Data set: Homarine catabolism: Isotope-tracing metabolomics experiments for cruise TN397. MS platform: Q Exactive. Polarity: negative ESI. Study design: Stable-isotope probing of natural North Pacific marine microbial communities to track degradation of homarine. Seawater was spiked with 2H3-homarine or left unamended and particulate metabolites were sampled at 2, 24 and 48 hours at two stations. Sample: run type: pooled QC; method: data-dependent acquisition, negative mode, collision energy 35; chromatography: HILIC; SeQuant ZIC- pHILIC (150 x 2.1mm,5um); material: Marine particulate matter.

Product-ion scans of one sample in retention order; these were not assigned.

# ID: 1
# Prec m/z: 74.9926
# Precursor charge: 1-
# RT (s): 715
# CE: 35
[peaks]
{51.8207, 1}
{59.9661, 2}
{74.9926, 100}
END

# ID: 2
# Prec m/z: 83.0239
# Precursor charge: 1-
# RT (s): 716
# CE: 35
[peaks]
{60.9687, 1}
{65.0134, 2}
{68.0003, 1}
{77.0790, 1}
{83.0239, 100}
END

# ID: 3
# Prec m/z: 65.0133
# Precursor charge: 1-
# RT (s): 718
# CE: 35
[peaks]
{64.0055, 5}
{65.0133, 100}
END

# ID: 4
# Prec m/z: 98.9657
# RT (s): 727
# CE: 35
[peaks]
{60.0090, 98}
{60.9782, 100}
{68.0337, 96}
{74.0927, 84}
{74.9072, 96}
END

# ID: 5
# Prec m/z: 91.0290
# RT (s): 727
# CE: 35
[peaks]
{50.0024, 42}
{59.9660, 5}
{64.0055, 3}
{64.0180, 3}
{67.8891, 2}
{70.9673, 2}
{74.9896, 40}
{91.0290, 100}
END

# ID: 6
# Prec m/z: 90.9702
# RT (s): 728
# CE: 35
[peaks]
{50.0024, 99}
{59.9660, 4}
{60.9789, 4}
{64.0055, 4}
{64.0181, 13}
{65.0134, 5}
{74.9896, 77}
{75.0640, 4}
{90.9702, 100}
END

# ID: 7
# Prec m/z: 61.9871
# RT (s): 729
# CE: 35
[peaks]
{61.9872, 100}
{61.9952, 22}
END

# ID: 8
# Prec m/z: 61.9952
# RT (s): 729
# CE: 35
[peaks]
{61.9872, 100}
{61.9952, 21}
END

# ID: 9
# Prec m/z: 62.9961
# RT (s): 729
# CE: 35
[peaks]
{60.9921, 1}
{62.9962, 100}
END

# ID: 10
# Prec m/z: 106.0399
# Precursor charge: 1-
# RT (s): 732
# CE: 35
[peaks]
{64.0181, 14}
{65.0133, 16}
{79.0291, 1}
{106.0400, 100}
END

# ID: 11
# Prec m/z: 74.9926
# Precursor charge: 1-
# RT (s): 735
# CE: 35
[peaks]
{59.9661, 2}
{74.9926, 100}
END

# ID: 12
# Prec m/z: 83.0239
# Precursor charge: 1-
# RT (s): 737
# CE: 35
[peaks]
{65.0134, 2}
{68.0003, 1}
{83.0239, 100}
END
